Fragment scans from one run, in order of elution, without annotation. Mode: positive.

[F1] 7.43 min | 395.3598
(103.055, 16)
(117.068, 19)
(127.151, 21)
(133.102, 20)
(145.099, 33)
(150.810, 16)
(158.111, 17)
(159.117, 20)
(173.136, 21)
(187.177, 16)
(189.170, 19)
(228.177, 16)
(241.217, 24)
(245.224, 21)
(263.237, 16)
(285.171, 17)
(291.296, 20)
(292.915, 20)
(303.177, 19)
(311.293, 17)
(313.171, 19)
(315.291, 20)
(331.254, 17)
(377.324, 20)
(378.121, 19)
(378.350, 17)
(393.288, 28)
(395.362, 100)

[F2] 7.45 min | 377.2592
(75.982, 39)
(127.089, 56)
(133.079, 41)
(141.165, 48)
(159.036, 44)
(177.110, 100)
(179.188, 42)
(191.893, 69)
(195.123, 43)
(197.858, 35)
(230.099, 40)
(233.232, 38)
(249.149, 54)
(263.121, 45)
(266.834, 35)
(277.214, 44)
(278.252, 55)
(280.277, 52)
(286.220, 40)
(292.289, 49)
(299.062, 44)
(299.671, 41)
(334.960, 48)
(358.961, 77)
(360.792, 58)
(375.178, 41)
(375.241, 49)
(375.328, 46)

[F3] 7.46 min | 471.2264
(142.940, 15)
(143.104, 6)
(147.125, 6)
(156.093, 5)
(168.015, 6)
(221.051, 5)
(235.166, 5)
(236.211, 5)
(249.177, 7)
(285.244, 6)
(311.293, 6)
(315.256, 6)
(340.200, 5)
(347.255, 8)
(349.224, 6)
(359.078, 7)
(369.326, 5)
(377.201, 6)
(407.320, 6)
(409.286, 5)
(423.501, 6)
(452.348, 6)
(453.335, 5)
(467.217, 7)
(467.509, 5)
(469.294, 6)
(469.332, 10)
(471.232, 100)

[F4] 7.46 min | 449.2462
(133.088, 8)
(145.015, 6)
(178.060, 8)
(184.788, 7)
(195.099, 7)
(231.133, 5)
(255.230, 5)
(269.246, 7)
(289.221, 6)
(312.256, 5)
(312.305, 7)
(335.175, 7)
(342.171, 8)
(364.944, 8)
(365.260, 6)
(369.297, 100)
(369.339, 15)
(370.299, 21)
(371.302, 12)
(378.257, 5)
(382.395, 5)
(413.319, 8)
(413.355, 8)
(429.374, 6)
(430.274, 8)
(447.299, 8)
(447.367, 5)
(449.251, 25)

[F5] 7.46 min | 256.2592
(77.037, 93)
(123.115, 83)
(135.124, 100)
(150.060, 91)
(169.849, 26)
(176.840, 80)
(213.864, 59)
(213.931, 48)

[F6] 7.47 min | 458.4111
(98.105, 16)
(177.113, 17)
(211.090, 20)
(239.240, 16)
(264.184, 16)
(273.189, 22)
(301.234, 20)
(324.396, 27)
(327.170, 19)
(328.249, 16)
(339.272, 19)
(339.323, 100)
(340.328, 53)
(341.333, 18)
(344.789, 16)
(345.170, 16)
(352.714, 23)
(373.984, 16)
(382.737, 17)
(397.363, 17)
(415.385, 18)
(435.238, 20)
(440.377, 20)
(440.409, 17)
(453.517, 20)
(456.187, 25)
(456.403, 22)
(456.448, 18)

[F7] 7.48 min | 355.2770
(77.050, 4)
(83.897, 3)
(111.115, 4)
(117.054, 4)
(133.097, 4)
(142.084, 3)
(147.076, 3)
(152.944, 4)
(161.131, 4)
(179.180, 4)
(184.093, 4)
(186.209, 3)
(196.048, 4)
(204.124, 4)
(220.936, 4)
(245.228, 8)
(246.226, 5)
(263.241, 8)
(264.253, 3)
(281.241, 4)
(312.284, 4)
(313.292, 11)
(331.286, 4)
(337.267, 8)
(338.276, 4)
(352.717, 4)
(353.264, 29)
(355.281, 100)

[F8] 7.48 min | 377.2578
(132.013, 48)
(133.086, 100)
(133.960, 49)
(162.095, 39)
(171.096, 49)
(195.127, 61)
(197.105, 44)
(225.258, 38)
(242.176, 37)
(243.137, 36)
(247.157, 46)
(247.267, 55)
(255.217, 44)
(311.194, 38)
(355.973, 18)
(356.258, 61)
(359.953, 24)
(372.238, 32)
(375.244, 46)

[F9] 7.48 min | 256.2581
(100.907, 98)
(111.079, 71)
(113.094, 82)
(135.089, 100)
(147.125, 84)
(160.927, 76)
(180.164, 76)
(203.142, 71)
(215.926, 80)
(216.131, 92)
(216.995, 88)
(219.211, 78)
(223.136, 82)
(242.260, 53)
(245.084, 61)

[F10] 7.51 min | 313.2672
(111.115, 24)
(135.116, 29)
(137.153, 20)
(149.064, 44)
(161.091, 16)
(191.140, 30)
(205.192, 29)
(217.197, 34)
(252.120, 27)
(273.198, 39)
(275.268, 28)
(293.307, 29)
(297.161, 31)
(311.089, 30)
(311.138, 36)
(311.191, 19)
(311.254, 100)
(313.270, 96)

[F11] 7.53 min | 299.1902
(109.105, 92)
(111.080, 100)
(136.122, 65)
(139.106, 86)
(149.135, 84)
(151.008, 71)
(154.133, 88)
(166.884, 57)
(167.834, 43)
(171.135, 98)
(179.158, 71)
(199.159, 18)
(209.192, 65)
(218.199, 55)
(219.212, 59)
(221.223, 76)
(234.215, 53)
(237.228, 63)
(238.223, 65)
(256.264, 69)
(265.244, 57)
(283.261, 73)
(297.244, 86)

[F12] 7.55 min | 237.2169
(93.068, 72)
(94.990, 43)
(105.033, 67)
(109.104, 54)
(113.060, 53)
(121.101, 68)
(123.120, 46)
(131.114, 17)
(149.131, 44)
(158.913, 56)
(163.144, 47)
(197.022, 51)
(217.180, 42)
(218.090, 37)
(219.213, 78)
(220.206, 21)
(220.230, 61)
(235.131, 100)

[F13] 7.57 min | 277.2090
(151.059, 25)
(158.956, 82)
(227.084, 100)

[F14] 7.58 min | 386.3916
(122.044, 26)
(143.071, 26)
(148.056, 22)
(165.163, 17)
(221.146, 25)
(222.177, 25)
(238.834, 19)
(239.240, 26)
(258.237, 25)
(271.156, 25)
(281.168, 26)
(282.257, 25)
(299.227, 25)
(314.007, 24)
(319.814, 26)
(324.361, 20)
(326.299, 26)
(338.376, 36)
(347.244, 18)
(350.382, 22)
(352.366, 21)
(353.133, 28)
(355.718, 21)
(363.208, 19)
(368.385, 100)
(369.389, 52)
(384.269, 29)
(384.316, 35)

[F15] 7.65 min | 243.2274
(121.100, 21)
(125.096, 19)
(130.097, 19)
(135.112, 14)
(143.111, 19)
(151.145, 12)
(169.157, 17)
(171.143, 23)
(173.172, 20)
(187.166, 16)
(191.175, 21)
(192.914, 19)
(205.032, 9)
(207.204, 15)
(214.012, 20)
(243.231, 100)

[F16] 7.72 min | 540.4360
(101.018, 8)
(133.092, 11)
(143.893, 10)
(162.120, 8)
(170.103, 9)
(177.107, 9)
(189.175, 10)
(221.137, 11)
(240.154, 10)
(241.179, 8)
(242.253, 8)
(285.280, 14)
(309.210, 8)
(319.702, 9)
(327.206, 17)
(328.202, 8)
(346.943, 9)
(471.320, 8)
(473.132, 10)
(479.391, 8)
(481.040, 10)
(523.419, 100)
(524.417, 56)
(525.341, 11)
(525.439, 10)
(537.334, 11)
(538.332, 14)
(538.367, 8)

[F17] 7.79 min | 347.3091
(133.084, 73)
(134.089, 64)
(151.097, 100)
(152.025, 63)
(152.106, 70)
(153.104, 75)
(154.105, 73)
(217.157, 58)
(247.164, 49)
(271.268, 48)
(309.859, 18)
(324.153, 21)
(326.217, 46)
(327.289, 61)
(328.233, 43)
(328.287, 57)
(344.221, 40)
(345.244, 54)

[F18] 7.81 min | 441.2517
(113.090, 13)
(142.934, 10)
(143.104, 16)
(150.138, 10)
(151.101, 12)
(161.081, 13)
(161.136, 8)
(224.056, 6)
(242.914, 14)
(261.181, 8)
(275.080, 14)
(282.270, 10)
(323.225, 10)
(333.170, 14)
(337.266, 9)
(356.018, 11)
(365.149, 8)
(371.156, 10)
(384.198, 10)
(389.267, 9)
(391.418, 13)
(393.307, 10)
(396.185, 7)
(423.316, 14)
(423.353, 8)
(439.308, 13)
(439.396, 10)
(441.256, 100)

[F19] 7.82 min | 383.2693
(80.082, 60)
(162.999, 53)
(181.159, 34)
(189.156, 50)
(217.250, 50)
(227.039, 44)
(229.095, 51)
(238.120, 47)
(254.994, 60)
(270.312, 100)
(270.750, 49)
(287.747, 70)
(289.113, 77)
(301.120, 34)
(313.219, 80)
(313.280, 64)
(318.256, 66)
(322.986, 59)
(323.190, 46)
(325.261, 83)
(334.300, 36)
(339.235, 70)
(343.246, 40)
(345.788, 34)
(347.734, 91)
(361.257, 20)
(381.199, 46)
(381.283, 60)

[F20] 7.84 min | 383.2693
(125.062, 42)
(142.937, 32)
(156.120, 37)
(189.956, 8)
(207.138, 20)
(225.100, 34)
(232.108, 25)
(243.029, 18)
(270.314, 30)
(287.257, 21)
(293.171, 21)
(297.151, 22)
(313.203, 17)
(314.218, 26)
(317.057, 11)
(317.089, 29)
(332.215, 19)
(340.181, 30)
(340.758, 27)
(342.704, 16)
(349.194, 23)
(365.309, 19)
(367.270, 23)
(367.334, 48)
(379.675, 10)
(379.799, 16)
(381.202, 21)
(381.258, 100)

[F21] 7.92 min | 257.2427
(107.084, 30)
(115.978, 18)
(125.093, 23)
(176.002, 30)
(187.171, 19)
(199.173, 18)
(221.223, 21)
(238.188, 19)
(247.859, 30)
(255.242, 22)
(257.245, 100)

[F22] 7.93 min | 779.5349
(179.110, 17)
(189.082, 12)
(251.046, 13)
(252.116, 15)
(273.139, 12)
(291.191, 14)
(301.213, 24)
(313.294, 13)
(337.876, 14)
(363.185, 12)
(363.288, 11)
(365.130, 17)
(381.181, 14)
(385.213, 14)
(436.326, 12)
(453.305, 13)
(455.222, 13)
(455.358, 12)
(477.320, 13)
(635.248, 12)
(647.441, 13)
(674.473, 13)
(716.954, 13)
(751.451, 12)
(777.207, 11)
(777.555, 14)
(777.745, 14)
(779.545, 100)

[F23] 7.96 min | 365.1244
(100.851, 100)
(113.132, 66)
(153.082, 64)
(199.918, 38)
(221.004, 74)
(243.088, 100)
(251.150, 62)
(263.153, 80)
(277.140, 72)
(300.706, 68)
(318.093, 52)
(323.254, 74)
(361.919, 64)
(363.109, 90)
(363.238, 50)
(363.299, 72)

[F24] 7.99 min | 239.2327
(91.944, 35)
(95.085, 74)
(96.089, 47)
(104.939, 16)
(109.101, 100)
(111.113, 26)
(123.116, 52)
(137.132, 31)
(138.872, 6)
(151.152, 29)
(165.158, 26)
(193.869, 29)
(196.137, 30)
(221.223, 23)
(239.233, 45)

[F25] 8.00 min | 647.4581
(129.069, 71)
(149.133, 90)
(199.038, 61)
(199.122, 65)
(219.067, 75)
(221.093, 61)
(251.075, 62)
(279.149, 81)
(301.209, 70)
(358.339, 64)
(365.161, 62)
(367.279, 59)
(395.206, 74)
(407.332, 71)
(421.333, 65)
(424.891, 78)
(461.276, 61)
(461.354, 61)
(469.043, 58)
(496.242, 70)
(509.331, 75)
(559.323, 77)
(579.435, 61)
(580.440, 65)
(630.248, 67)
(642.443, 59)
(645.400, 100)
(645.762, 71)

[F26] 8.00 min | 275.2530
(101.063, 6)
(109.054, 10)
(121.103, 9)
(131.109, 7)
(138.145, 9)
(139.116, 10)
(145.130, 5)
(149.097, 7)
(159.144, 7)
(173.154, 6)
(177.155, 7)
(181.923, 8)
(198.931, 12)
(200.994, 8)
(201.184, 12)
(219.206, 5)
(221.898, 5)
(235.157, 5)
(237.212, 9)
(257.176, 9)
(257.247, 100)
(258.255, 8)
(259.252, 6)
(260.256, 9)
(273.225, 8)
(275.256, 10)

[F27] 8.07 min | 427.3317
(151.150, 22)
(178.129, 35)
(179.145, 24)
(204.179, 25)
(226.955, 22)
(244.269, 32)
(256.114, 22)
(267.199, 35)
(289.820, 22)
(291.799, 29)
(298.759, 22)
(311.296, 27)
(313.238, 23)
(314.257, 29)
(321.096, 21)
(324.253, 32)
(328.226, 22)
(340.185, 21)
(360.199, 28)
(361.250, 31)
(387.146, 26)
(395.255, 21)
(403.925, 24)
(404.737, 21)
(409.307, 21)
(422.506, 26)
(425.196, 23)
(425.286, 100)

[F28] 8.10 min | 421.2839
(133.091, 53)
(135.112, 37)
(145.959, 28)
(149.021, 53)
(167.927, 46)
(237.121, 52)
(267.052, 53)
(269.089, 31)
(339.169, 43)
(351.228, 41)
(351.290, 57)
(352.292, 70)
(360.320, 49)
(368.382, 51)
(385.312, 47)
(389.892, 31)
(399.863, 29)
(405.352, 100)
(406.354, 41)
(419.251, 45)
(419.294, 54)
(419.342, 57)

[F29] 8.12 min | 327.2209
(91.059, 12)
(107.086, 14)
(135.116, 10)
(144.111, 14)
(147.118, 10)
(163.148, 14)
(169.126, 9)
(169.173, 11)
(170.199, 11)
(191.174, 14)
(200.205, 13)
(208.864, 11)
(223.086, 13)
(248.249, 15)
(251.002, 9)
(261.117, 10)
(277.326, 9)
(281.248, 10)
(282.255, 11)
(284.287, 12)
(285.284, 15)
(291.160, 9)
(299.260, 26)
(311.291, 12)
(312.295, 11)
(325.203, 11)
(325.265, 15)
(327.224, 100)

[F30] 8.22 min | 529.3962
(132.178, 37)
(133.102, 58)
(142.932, 34)
(166.103, 58)
(187.100, 41)
(189.167, 45)
(213.162, 50)
(217.150, 33)
(228.132, 50)
(229.152, 45)
(230.180, 33)
(277.211, 100)
(329.203, 43)
(331.225, 34)
(339.282, 38)
(349.256, 46)
(395.207, 49)
(409.040, 36)
(419.271, 32)
(449.380, 47)
(451.374, 43)
(462.243, 33)
(463.193, 34)
(509.386, 42)
(511.430, 34)
(527.340, 57)
(527.357, 37)
(527.408, 35)

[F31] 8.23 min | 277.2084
(237.136, 64)
(275.094, 100)
(275.127, 71)

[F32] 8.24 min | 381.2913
(92.015, 17)
(147.942, 61)
(185.097, 24)
(225.061, 61)
(243.774, 65)
(272.117, 69)
(274.219, 65)
(279.162, 52)
(304.765, 96)
(308.260, 35)
(314.261, 100)
(315.229, 65)
(316.234, 61)
(321.236, 56)
(341.184, 61)
(343.162, 59)
(362.890, 81)
(374.250, 39)
(379.311, 83)

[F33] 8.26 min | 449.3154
(147.117, 58)
(158.868, 28)
(175.221, 50)
(178.067, 40)
(212.860, 32)
(259.034, 53)
(295.198, 31)
(314.211, 44)
(315.226, 64)
(322.760, 46)
(329.185, 44)
(335.116, 43)
(346.936, 47)
(350.269, 33)
(350.810, 56)
(351.268, 71)
(360.852, 51)
(380.179, 51)
(381.290, 100)
(382.289, 67)
(383.220, 76)
(389.939, 51)
(429.209, 58)
(444.706, 36)
(447.273, 60)
(447.293, 51)
(447.308, 40)
(447.351, 65)

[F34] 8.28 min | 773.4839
(103.867, 11)
(158.971, 11)
(191.146, 8)
(247.135, 10)
(248.125, 9)
(255.067, 8)
(312.924, 11)
(372.272, 10)
(408.718, 9)
(415.287, 8)
(437.357, 10)
(498.900, 8)
(501.179, 11)
(597.252, 8)
(610.782, 9)
(643.981, 10)
(646.322, 11)
(652.418, 10)
(705.360, 9)
(705.443, 11)
(705.514, 100)
(706.516, 45)
(706.593, 8)
(707.510, 11)
(727.476, 10)
(769.899, 13)
(770.678, 9)
(771.534, 8)

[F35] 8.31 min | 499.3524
(95.046, 11)
(106.075, 12)
(127.075, 14)
(191.837, 13)
(226.954, 23)
(245.829, 12)
(305.132, 11)
(367.289, 8)
(413.290, 12)
(424.082, 14)
(440.324, 12)
(441.969, 7)
(446.689, 7)
(452.318, 17)
(455.345, 14)
(456.352, 16)
(458.029, 9)
(462.847, 13)
(478.351, 10)
(490.225, 9)
(492.232, 11)
(496.322, 17)
(496.375, 13)
(496.418, 9)
(496.844, 11)
(497.266, 20)
(497.352, 28)
(499.359, 100)

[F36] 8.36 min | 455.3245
(105.069, 45)
(155.068, 42)
(200.033, 26)
(249.922, 47)
(250.010, 15)
(267.924, 27)
(293.822, 41)
(320.864, 34)
(330.982, 29)
(331.377, 46)
(339.337, 65)
(378.365, 36)
(388.415, 29)
(395.374, 35)
(415.279, 26)
(421.349, 35)
(422.796, 41)
(423.287, 43)
(427.092, 15)
(428.314, 26)
(432.054, 14)
(437.433, 59)
(452.327, 22)
(452.475, 21)
(453.114, 59)
(453.335, 100)
(453.428, 41)

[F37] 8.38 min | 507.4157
(133.086, 80)
(135.001, 41)
(135.082, 38)
(139.146, 47)
(151.093, 46)
(177.111, 43)
(217.151, 39)
(221.131, 51)
(226.949, 34)
(239.154, 44)
(279.142, 31)
(283.179, 39)
(283.274, 28)
(288.920, 37)
(297.106, 37)
(309.284, 32)
(312.886, 32)
(313.304, 28)
(314.306, 30)
(314.331, 46)
(392.664, 48)
(447.308, 34)
(464.382, 28)
(464.420, 43)
(468.375, 36)
(504.375, 33)
(505.353, 54)
(507.419, 100)

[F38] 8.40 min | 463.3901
(74.914, 23)
(133.085, 72)
(134.089, 18)
(135.098, 28)
(177.107, 25)
(179.102, 23)
(221.137, 22)
(225.258, 29)
(233.116, 28)
(239.147, 100)
(240.156, 31)
(285.123, 24)
(313.298, 19)
(313.322, 25)
(313.735, 22)
(329.239, 18)
(344.239, 23)
(347.247, 17)
(348.264, 19)
(363.223, 19)
(397.331, 17)
(415.364, 20)
(425.329, 15)
(455.104, 22)
(461.285, 25)
(461.318, 25)
(461.392, 22)

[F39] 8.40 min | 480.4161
(92.099, 20)
(125.106, 14)
(133.086, 34)
(133.104, 16)
(139.148, 20)
(191.143, 18)
(200.157, 14)
(223.126, 19)
(225.261, 20)
(239.146, 32)
(282.146, 17)
(313.313, 18)
(357.334, 15)
(358.339, 15)
(381.309, 14)
(411.318, 14)
(433.288, 17)
(435.325, 19)
(441.681, 11)
(462.992, 16)
(463.399, 100)
(464.400, 35)
(464.471, 16)
(465.397, 11)
(465.430, 13)
(467.315, 11)
(477.360, 18)
(478.316, 13)

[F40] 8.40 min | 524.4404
(109.029, 20)
(133.087, 28)
(134.096, 23)
(137.130, 25)
(177.118, 26)
(182.899, 20)
(183.096, 22)
(184.888, 26)
(269.286, 23)
(283.175, 26)
(286.189, 21)
(314.327, 22)
(335.152, 21)
(344.804, 20)
(379.380, 26)
(396.938, 25)
(418.131, 20)
(449.347, 32)
(455.074, 25)
(493.288, 28)
(505.582, 21)
(506.334, 22)
(507.422, 100)
(508.426, 45)
(509.377, 24)
(509.423, 26)
(509.453, 25)
(522.335, 26)

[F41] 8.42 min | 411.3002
(109.941, 31)
(114.969, 70)
(166.168, 26)
(195.911, 14)
(228.875, 77)
(228.902, 58)
(231.166, 58)
(263.318, 68)
(275.274, 59)
(281.211, 23)
(298.343, 18)
(299.193, 49)
(319.301, 45)
(320.326, 62)
(321.025, 57)
(327.127, 27)
(332.240, 42)
(341.242, 100)
(342.236, 23)
(363.189, 46)
(374.446, 28)
(409.322, 36)

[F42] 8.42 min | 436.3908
(177.166, 18)
(195.126, 31)
(196.124, 20)
(252.866, 14)
(269.286, 12)
(299.206, 18)
(301.220, 14)
(308.301, 14)
(313.319, 16)
(314.299, 14)
(327.170, 8)
(327.224, 12)
(338.239, 19)
(361.280, 14)
(417.285, 10)
(419.367, 100)
(420.373, 28)
(421.376, 13)
(421.684, 5)
(436.392, 12)

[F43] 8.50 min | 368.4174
(184.889, 37)
(205.832, 48)
(252.879, 42)
(261.095, 63)
(278.106, 49)
(280.095, 40)
(288.856, 64)
(289.780, 41)
(301.210, 35)
(307.268, 38)
(317.204, 41)
(322.314, 68)
(329.241, 74)
(353.305, 62)
(357.903, 64)
(366.138, 100)

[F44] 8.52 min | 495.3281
(90.981, 45)
(110.033, 38)
(158.966, 40)
(190.835, 36)
(226.948, 35)
(270.727, 28)
(273.047, 26)
(280.260, 41)
(301.213, 28)
(329.272, 33)
(362.932, 100)
(372.311, 27)
(387.193, 41)
(405.293, 27)
(419.762, 31)
(424.328, 29)
(430.911, 70)
(450.394, 36)
(454.340, 29)
(459.355, 26)
(476.386, 27)
(476.464, 39)
(477.168, 35)
(492.365, 31)
(493.235, 26)
(493.355, 81)
(493.792, 36)

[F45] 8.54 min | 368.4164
(122.925, 10)
(127.030, 12)
(169.084, 10)
(182.864, 11)
(191.178, 15)
(229.824, 14)
(233.222, 12)
(243.112, 16)
(253.210, 8)
(256.894, 12)
(280.087, 9)
(281.751, 13)
(292.169, 17)
(298.187, 8)
(320.864, 8)
(322.077, 8)
(324.320, 10)
(331.265, 11)
(355.143, 13)
(366.061, 13)
(366.137, 36)
(366.286, 3)
(366.675, 4)
(368.421, 100)

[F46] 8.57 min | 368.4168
(199.220, 8)
(210.986, 17)
(229.149, 8)
(243.227, 9)
(244.085, 7)
(251.119, 13)
(254.956, 13)
(270.128, 6)
(272.285, 23)
(299.199, 18)
(328.712, 17)
(329.242, 24)
(344.128, 16)
(349.346, 17)
(350.985, 18)
(351.212, 11)
(365.666, 9)
(366.140, 100)
(366.196, 16)
(366.302, 12)

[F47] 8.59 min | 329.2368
(118.844, 19)
(140.153, 6)
(160.135, 16)
(217.077, 14)
(219.822, 13)
(223.202, 21)
(255.172, 5)
(255.920, 6)
(266.259, 13)
(268.271, 19)
(270.999, 4)
(281.194, 14)
(286.279, 14)
(286.289, 8)
(286.298, 11)
(287.170, 21)
(287.292, 13)
(291.232, 10)
(297.127, 9)
(327.660, 9)
(329.241, 100)

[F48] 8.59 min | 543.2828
(92.932, 38)
(138.815, 20)
(142.939, 96)
(143.078, 42)
(147.118, 35)
(161.132, 41)
(179.212, 51)
(257.237, 41)
(280.267, 47)
(304.945, 38)
(329.233, 21)
(397.320, 57)
(404.917, 37)
(439.358, 42)
(455.762, 47)
(463.379, 42)
(477.364, 38)
(478.278, 49)
(483.358, 48)
(497.093, 21)
(507.989, 36)
(540.333, 42)
(540.470, 59)
(541.329, 47)
(541.380, 100)
(541.423, 32)

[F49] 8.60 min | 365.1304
(158.968, 6)
(173.120, 5)
(176.980, 4)
(186.097, 5)
(219.091, 4)
(226.955, 5)
(243.093, 6)
(249.761, 4)
(267.263, 6)
(282.949, 6)
(318.274, 5)
(320.258, 7)
(323.229, 5)
(325.207, 7)
(363.219, 5)
(363.284, 9)
(365.134, 100)

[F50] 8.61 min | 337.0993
(97.063, 11)
(116.972, 4)
(142.122, 11)
(153.942, 7)
(161.819, 8)
(169.908, 10)
(170.163, 6)
(184.902, 10)
(205.081, 7)
(209.200, 8)
(224.258, 3)
(226.224, 11)
(266.272, 8)
(269.807, 6)
(272.754, 3)
(276.273, 8)
(278.139, 7)
(309.347, 4)
(335.200, 8)
(335.265, 2)
(335.294, 4)
(337.102, 100)

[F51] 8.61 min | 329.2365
(121.109, 17)
(135.058, 9)
(149.057, 4)
(150.910, 8)
(185.896, 9)
(243.078, 14)
(243.128, 16)
(263.900, 12)
(265.804, 16)
(269.954, 6)
(285.284, 14)
(286.291, 14)
(287.102, 9)
(287.295, 17)
(303.289, 13)
(313.167, 7)
(326.824, 12)
(327.202, 19)
(329.238, 100)

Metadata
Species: Homo sapiens
Mass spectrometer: maXis
Sample: material: skin swab; extract: ethanol-water (1:1); method: electrospray ionization (positive), C18 reverse phase, maXis Impact; clinical group: healthy
Data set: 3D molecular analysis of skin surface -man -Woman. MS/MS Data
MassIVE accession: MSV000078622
